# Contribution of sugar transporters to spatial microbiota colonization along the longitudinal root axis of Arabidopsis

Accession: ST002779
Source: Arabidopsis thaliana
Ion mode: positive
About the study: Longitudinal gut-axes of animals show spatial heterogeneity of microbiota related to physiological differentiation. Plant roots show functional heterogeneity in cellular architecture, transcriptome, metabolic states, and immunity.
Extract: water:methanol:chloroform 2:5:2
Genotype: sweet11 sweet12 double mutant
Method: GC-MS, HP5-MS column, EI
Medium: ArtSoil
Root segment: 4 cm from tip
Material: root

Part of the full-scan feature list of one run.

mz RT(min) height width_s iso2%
231.1 12.29 2.0e3 2 -
180.0 12.32 1.5e3 2 -
216.0 12.33 1.9e3 2 -
188.0 12.33 4.0e3 2 -
217.0 12.34 2.8e3 2 -
89.0 12.35 2.0e3 2 -
204.0 12.35 1.7e3 2 -
333.1 12.35 1.4e3 2 -
86.0 12.35 2.3e3 2 -
286.1 12.35 1.9e3 2 -
197.0 12.35 3.3e3 2 -
198.0 12.35 1.3e3 3 -
84.0 12.36 1.8e3 3 -
397.2 12.37 7.3e3 2 14
377.1 12.37 5.6e3 2 7
146.1 12.38 2.0e3 2 -
118.0 12.38 1.8e3 3 -
226.0 12.38 1.6e3 2 -
117.0 12.38 1.0e4 2 -
129.0 12.38 4.4e3 2 -
145.0 12.38 2.7e3 2 -
132.0 12.39 4.7e3 2 -
211.0 12.41 2.1e3 3 -
283.0 12.41 1.3e3 3 -
214.2 12.44 2.2e3 2 -
323.1 12.45 2.0e3 2 -
71.1 12.46 2.1e3 3 -
189.0 12.46 3.0e3 2 -
403.2 12.46 3.0e3 1 -
85.0 12.46 1.9e3 3 -
221.0 12.47 6.8e3 2 14
281.0 12.47 3.1e3 2 -
341.0 12.47 2.2e3 2 -
415.0 12.47 1.6e3 2 30
295.0 12.47 1.4e3 2 21
326.1 12.47 3.3e3 2 -
591.2 12.47 1.6e3 2 -
327.0 12.47 2.3e3 2 -
271.0 12.48 2.0e3 2 19
146.0 12.48 1.7e3 3 -
